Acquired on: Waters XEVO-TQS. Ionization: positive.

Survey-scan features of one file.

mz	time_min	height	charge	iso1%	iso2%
181.111	14.82	1.7e6	-	-	-
334.628	14.82	1.7e6	-	-	-
161.905	14.82	1.5e6	-	-	-
139.945	14.82	1.5e6	-	-	-
181.175	14.82	1.2e6	-	-	-
421.688	14.82	1.0e6	-	-	-
359.146	14.82	9.1e5	-	-	-
358.633	14.82	7.7e5	-	-	-
331.683	14.87	6.8e6	-	-	-
304.668	14.87	6.5e6	-	-	-
117.729	14.87	6.5e6	-	-	-
305.116	14.87	6.2e6	-	-	-
117.665	14.87	5.2e6	-	-	-
333.731	14.87	4.8e6	-	-	-
305.436	14.87	3.9e6	-	-	-
304.924	14.87	3.9e6	-	-	-
305.500	14.87	3.8e6	-	-	-
304.860	14.87	3.8e6	-	-	-
117.601	14.87	3.0e6	-	-	-
334.435	14.87	2.9e6	-	-	-
178.998	14.87	2.6e6	-	-	-
334.179	14.87	2.5e6	-	-	-
334.051	14.87	2.3e6	-	-	-
179.126	14.87	2.3e6	-	-	-
180.855	14.87	2.3e6	-	-	-
334.371	14.87	2.2e6	-	-	-
361.706	14.87	2.2e6	-	-	-
179.062	14.87	2.2e6	-	-	-
305.692	14.87	2.2e6	-	-	-
334.115	14.87	2.0e6	-	-	-
179.190	14.87	1.9e6	-	-	-
180.727	14.87	1.8e6	-	-	-
180.791	14.87	1.7e6	-	-	-
161.584	14.87	1.7e6	-	-	-
395.250	14.87	1.6e6	-	-	-
361.834	14.87	1.4e6	-	-	-
359.658	14.87	1.3e6	-	-	-
161.841	14.87	1.3e6	-	-	-
279.061	14.87	1.2e6	-	-	-
123.875	14.87	1.2e6	-	-	-
305.820	14.87	9.9e5	-	-	-
346.342	14.87	9.5e5	-	-	-
361.066	14.93	6.9e6	-	-	-
361.258	14.93	6.0e6	-	-	-
361.386	14.93	5.9e6	-	-	-
361.130	14.93	5.8e6	-	-	-
361.322	14.93	5.2e6	-	-	-
118.433	14.93	5.1e6	-	-	-
359.722	14.93	4.5e6	-	-	-
361.514	14.93	4.5e6	-	-	-
360.810	14.93	4.4e6	-	-	-
304.732	14.93	4.3e6	-	-	-
361.642	14.93	4.2e6	-	-	-
304.796	14.93	3.3e6	-	-	-
305.564	14.93	2.8e6	-	-	-
334.307	14.93	2.6e6	-	-	-
334.499	14.93	2.5e6	-	-	-
161.713	14.93	2.1e6	-	-	-
162.033	14.93	1.9e6	-	-	-
178.870	14.93	1.8e6	-	-	-
334.564	14.93	1.8e6	-	-	-
180.919	14.93	1.6e6	-	-	-
161.969	14.93	1.6e6	-	-	-
279.253	14.93	1.6e6	-	-	-
178.614	14.93	1.6e6	-	-	-
180.983	14.93	1.5e6	-	-	-
181.303	14.93	1.4e6	-	-	-
394.866	14.93	1.3e6	-	-	-
179.318	14.93	1.3e6	-	-	-
161.649	14.93	1.3e6	-	-	-
361.962	14.93	1.2e6	-	-	-
124.195	14.93	1.2e6	-	-	-
140.137	14.93	1.1e6	-	-	-
361.898	14.93	1.0e6	-	-	-
361.450	14.98	6.4e6	-	-	-
360.746	14.98	6.3e6	-	-	-
361.194	14.98	6.2e6	-	-	-
360.874	14.98	6.0e6	-	-	-
360.938	14.98	4.6e6	-	-	-
361.578	14.98	2.9e6	-	-	-
333.923	14.98	2.2e6	-	-	-
362.218	14.98	2.0e6	-	-	-
178.742	14.98	1.9e6	-	-	-
361.770	14.98	1.9e6	-	-	-
118.497	14.98	1.4e6	-	-	-
178.550	14.98	1.4e6	-	-	-
362.346	14.98	1.4e6	-	-	-
178.806	14.98	1.3e6	-	-	-
140.201	14.98	1.2e6	-	-	-
362.410	14.98	1.2e6	-	-	-
145.003	14.98	1.1e6	-	-	-
303.644	14.98	1.1e6	-	-	-
180.599	14.98	1.1e6	-	-	-
140.073	14.98	9.6e5	-	-	-
358.697	14.98	8.5e5	-	-	-
144.747	14.98	6.4e5	-	-	-
361.002	15.03	5.2e6	-	-	-
179.254	15.03	2.7e6	-	-	-
178.934	15.03	2.2e6	-	-	-
162.097	15.03	1.8e6	-	-	-
